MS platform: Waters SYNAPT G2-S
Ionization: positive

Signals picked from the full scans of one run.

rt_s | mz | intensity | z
157 | 197.128 | 7.1e2 | -
157 | 221.128 | 6.5e2 | -
157 | 222.096 | 5.9e2 | -
157 | 283.124 | 5.8e2 | -
157 | 164.070 | 5.5e2 | -
157 | 218.091 | 5.3e2 | -
157 | 131.085 | 4.9e2 | -
157 | 125.096 | 4.8e2 | -
157 | 145.101 | 4.7e2 | -
157 | 219.138 | 4.6e2 | -
157 | 201.126 | 4.6e2 | -
157 | 259.096 | 4.6e2 | -
157 | 163.112 | 4.5e2 | -
157 | 173.096 | 4.2e2 | -
157 | 232.134 | 4.1e2 | -
158 | 503.116 | 2.2e3 | 1
158 | 233.127 | 1.6e3 | -
158 | 107.049 | 1.5e3 | -
158 | 310.164 | 1.5e3 | 1
158 | 149.060 | 1.3e3 | -
158 | 122.060 | 1.3e3 | -
158 | 184.096 | 1.1e3 | -
158 | 126.091 | 1.1e3 | -
158 | 205.097 | 1.0e3 | -
158 | 161.107 | 8.9e2 | -
158 | 258.082 | 8.9e2 | -
158 | 163.122 | 8.5e2 | -
158 | 191.143 | 8.3e2 | -
158 | 193.133 | 8.1e2 | -
158 | 290.148 | 7.8e2 | -
158 | 191.106 | 7.5e2 | -
158 | 176.107 | 7.4e2 | -
158 | 324.227 | 7.4e2 | -
158 | 164.107 | 7.2e2 | -
158 | 191.081 | 6.9e2 | -
158 | 242.138 | 6.7e2 | -
158 | 210.112 | 6.1e2 | -
158 | 107.086 | 6.1e2 | -
158 | 334.336 | 6.0e2 | -
158 | 165.090 | 5.9e2 | -
158 | 136.076 | 5.8e2 | -
158 | 162.022 | 5.8e2 | -
158 | 179.106 | 5.6e2 | -
158 | 243.135 | 5.5e2 | -
158 | 220.096 | 5.4e2 | -
158 | 132.081 | 5.3e2 | -
158 | 250.143 | 5.2e2 | -
158 | 202.107 | 5.2e2 | -
158 | 267.119 | 4.9e2 | -
158 | 286.127 | 4.9e2 | -
158 | 249.123 | 4.7e2 | -
158 | 222.113 | 4.6e2 | -
158 | 140.070 | 4.6e2 | -
158 | 230.102 | 4.3e2 | -
158 | 186.056 | 4.2e2 | -
158 | 193.158 | 4.1e2 | -
158 | 166.123 | 4.0e2 | -
158 | 153.091 | 3.9e2 | -
159 | 172.096 | 1.9e3 | -
159 | 284.330 | 1.3e3 | -
159 | 196.096 | 1.2e3 | 1
159 | 244.154 | 1.1e3 | -
159 | 445.110 | 1.0e3 | -
159 | 335.099 | 1.0e3 | -
159 | 150.110 | 9.8e2 | -
159 | 194.081 | 8.0e2 | -
159 | 254.138 | 7.4e2 | -
159 | 194.117 | 6.9e2 | -
159 | 343.148 | 6.7e2 | -
159 | 261.091 | 6.6e2 | -
159 | 253.154 | 6.4e2 | -
159 | 235.107 | 6.1e2 | -
159 | 214.107 | 6.1e2 | -
159 | 244.117 | 6.0e2 | -
159 | 302.194 | 5.7e2 | -
159 | 105.070 | 5.7e2 | -
159 | 209.116 | 5.3e2 | -
159 | 293.149 | 5.3e2 | -
159 | 149.071 | 5.1e2 | -
159 | 284.107 | 5.0e2 | -
159 | 268.153 | 4.9e2 | -
159 | 109.101 | 4.9e2 | -
159 | 147.117 | 4.6e2 | -
159 | 236.091 | 4.5e2 | -
159 | 173.071 | 4.3e2 | -
159 | 188.070 | 4.3e2 | -
159 | 269.008 | 4.3e2 | -
159 | 204.068 | 4.1e2 | -
160 | 261.122 | 1.5e3 | -
160 | 177.164 | 1.5e3 | -
160 | 146.096 | 1.3e3 | -
160 | 224.127 | 1.0e3 | -
160 | 310.175 | 1.0e3 | -
160 | 269.095 | 9.5e2 | -
160 | 368.167 | 9.2e2 | -
160 | 396.236 | 8.6e2 | -
160 | 265.153 | 8.5e2 | -
160 | 256.096 | 7.9e2 | -
160 | 148.075 | 7.7e2 | -
160 | 205.133 | 7.7e2 | -
160 | 128.070 | 7.4e2 | -
160 | 296.157 | 7.0e2 | -
160 | 124.039 | 6.9e2 | -
160 | 171.077 | 6.4e2 | -
160 | 304.164 | 6.0e2 | -
160 | 231.112 | 5.7e2 | -
160 | 137.096 | 5.5e2 | -
160 | 238.142 | 5.4e2 | -
160 | 290.157 | 5.0e2 | -
160 | 185.129 | 4.8e2 | -
160 | 262.164 | 4.8e2 | -
160 | 209.152 | 4.7e2 | -
160 | 147.080 | 4.6e2 | -
160 | 228.071 | 4.4e2 | -
160 | 259.129 | 4.2e2 | -
160 | 117.073 | 4.1e2 | -
160 | 271.166 | 4.0e2 | -
161 | 217.097 | 1.0e3 | -
161 | 220.062 | 9.6e2 | -
161 | 162.092 | 8.9e2 | -
161 | 165.127 | 8.1e2 | -
161 | 208.098 | 7.7e2 | -
161 | 329.152 | 7.2e2 | -
161 | 178.098 | 7.2e2 | -
161 | 190.143 | 6.7e2 | -
161 | 173.132 | 6.1e2 | -
161 | 238.106 | 5.8e2 | -
161 | 183.115 | 5.7e2 | -
161 | 240.268 | 5.5e2 | -
161 | 147.063 | 5.3e2 | -
161 | 125.079 | 5.0e2 | -
161 | 325.212 | 4.8e2 | -
161 | 151.082 | 4.5e2 | -
161 | 144.138 | 4.3e2 | -
161 | 234.096 | 4.3e2 | -
161 | 200.091 | 4.2e2 | -
161 | 686.198 | 4.0e2 | -
161 | 268.138 | 3.9e2 | -
161 | 250.107 | 3.9e2 | -
162 | 324.154 | 1.7e3 | -
162 | 181.097 | 1.4e3 | -
162 | 158.096 | 1.4e3 | -
162 | 166.072 | 8.3e2 | -
162 | 267.142 | 7.9e2 | -
162 | 424.195 | 7.7e2 | -
162 | 274.109 | 7.3e2 | -
162 | 292.128 | 6.2e2 | -
162 | 441.114 | 6.0e2 | -
162 | 125.071 | 5.8e2 | -
162 | 184.028 | 5.4e2 | -
162 | 400.267 | 5.2e2 | -
162 | 264.053 | 5.0e2 | -
162 | 110.035 | 4.4e2 | -
162 | 123.080 | 4.4e2 | -
162 | 248.128 | 4.2e2 | -
162 | 136.042 | 4.2e2 | -
162 | 221.153 | 4.1e2 | -
162 | 344.205 | 4.1e2 | -
162 | 315.136 | 4.0e2 | -
162 | 123.055 | 4.0e2 | -
162 | 275.090 | 4.0e2 | -
162 | 197.091 | 4.0e2 | -
162 | 168.080 | 3.9e2 | -
162 | 211.144 | 3.9e2 | -
163 | 123.044 | 1.9e3 | -
163 | 182.117 | 1.8e3 | -
163 | 419.132 | 1.1e3 | -
163 | 250.127 | 9.5e2 | -
163 | 309.109 | 9.5e2 | -
163 | 267.101 | 8.2e2 | -
163 | 240.122 | 7.7e2 | -
163 | 224.090 | 6.3e2 | -
163 | 420.136 | 5.4e2 | -
163 | 189.124 | 4.3e2 | -
163 | 174.102 | 4.0e2 | -
164 | 331.131 | 1.1e3 | -
164 | 133.064 | 8.2e2 | -
164 | 457.088 | 5.8e2 | -
164 | 365.101 | 4.3e2 | -
164 | 304.210 | 3.9e2 | -
165 | 308.104 | 1.3e3 | -
165 | 274.107 | 9.5e2 | -
165 | 168.102 | 8.1e2 | -
165 | 199.108 | 5.1e2 | -
165 | 832.235 | 4.9e2 | -
165 | 108.046 | 4.8e2 | -
166 | 685.200 | 6.8e2 | -
166 | 211.108 | 5.8e2 | -
166 | 302.147 | 4.9e2 | -
166 | 182.049 | 4.5e2 | -
168 | 154.086 | 8.9e2 | -
168 | 160.076 | 7.8e2 | -
168 | 758.218 | 7.1e2 | -
168 | 233.155 | 6.6e2 | -
168 | 153.056 | 6.5e2 | -
168 | 269.089 | 5.1e2 | -
168 | 303.136 | 5.0e2 | -
168 | 254.136 | 4.8e2 | -
168 | 314.195 | 4.7e2 | -
168 | 260.148 | 3.9e2 | -
